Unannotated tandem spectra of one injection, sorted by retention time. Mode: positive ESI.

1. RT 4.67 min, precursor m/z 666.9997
136.0707=50
152.0617=108
157.0982=52
187.1075=53
266.9181=50
353.1836=51
415.9714=50
420.8675=58
453.2207=61
475.9807=57
476.1993=50
477.9897=62
489.9433=57
491.1892=50
491.3214=50
517.7328=72
540.0018=86
575.9835=50
611.2608=50
622.0275=999
623.0281=253
657.0038=57

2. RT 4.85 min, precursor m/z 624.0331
393.9699=40
413.9753=29
455.9868=26
475.9938=34
477.9889=50
540.0054=131
558.0150=47
622.0289=999
624.0323=20

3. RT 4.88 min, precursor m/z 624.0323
331.9531=22
393.9695=32
413.9749=23
415.9724=20
455.9854=23
475.9914=31
477.9894=49
540.0054=143
541.0080=20
558.0161=38
622.0286=999
624.0295=25

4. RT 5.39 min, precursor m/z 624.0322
393.9695=36
415.9716=25
455.9867=28
475.9921=46
477.9883=53
540.0048=127
541.0072=24
558.0160=53
622.0292=999
624.0325=23

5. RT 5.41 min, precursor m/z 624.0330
393.9696=36
413.9754=25
415.9720=21
455.9855=32
475.9924=34
477.9876=58
540.0051=131
558.0154=53
622.0291=999
624.0330=31

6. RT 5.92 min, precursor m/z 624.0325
331.9539=21
393.9704=35
413.9756=24
415.9716=22
455.9858=25
475.9934=34
477.9875=56
540.0049=127
558.0165=53
622.0291=999

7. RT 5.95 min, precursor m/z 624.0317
351.9590=23
393.9690=30
413.9758=26
455.9860=27
475.9925=31
477.9880=51
540.0052=136
558.0148=44
622.0291=999
624.0323=22

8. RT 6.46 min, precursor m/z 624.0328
331.9534=26
393.9691=31
413.9753=28
415.9730=25
455.9854=33
475.9931=36
477.9889=67
540.0057=134
541.0087=21
558.0150=60
622.0295=999
624.0336=26

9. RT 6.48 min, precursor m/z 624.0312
331.9531=25
393.9708=36
413.9761=22
455.9864=32
475.9926=52
477.9880=61
540.0055=146
558.0156=43
622.0292=999
624.0334=29

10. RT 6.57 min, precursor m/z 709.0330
110.0706=483
120.0795=295
127.0838=210
129.1021=999
130.0638=554
132.0820=199
136.0746=656
159.0895=527
159.1117=197
171.1094=264
183.1497=215
186.1240=241
195.1137=206
201.1208=315
215.1377=319
223.1053=199
227.1029=290
230.1454=223
231.1259=235
267.1116=239
355.1971=200
443.2569=200

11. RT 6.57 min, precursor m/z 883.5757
110.0712=669
120.0801=478
129.1009=873
130.0639=460
131.0718=174
136.0758=999
159.0909=981
183.1488=301
187.1443=193
195.1131=211
213.0863=327
215.1395=204
227.1035=498
237.1243=211
242.1508=218
244.1340=227
249.1273=233
251.1012=194
280.1649=259
308.1971=184
325.1524=164
345.1748=165

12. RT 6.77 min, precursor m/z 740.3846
110.0695=291
120.0793=999
129.0659=210
129.1026=734
130.0640=323
130.1044=327
136.0751=584
141.1016=272
159.0924=336
168.0654=207
169.0978=228
172.0755=185
173.1258=237
178.1285=221
209.1037=191
212.1016=221
215.1373=218
286.1436=246
325.2249=189
371.2211=186
382.1604=200
435.7383=205

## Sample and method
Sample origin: Homo sapiens
Instrument: maXis
Sample: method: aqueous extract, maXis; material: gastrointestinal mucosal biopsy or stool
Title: Human dataset
Repository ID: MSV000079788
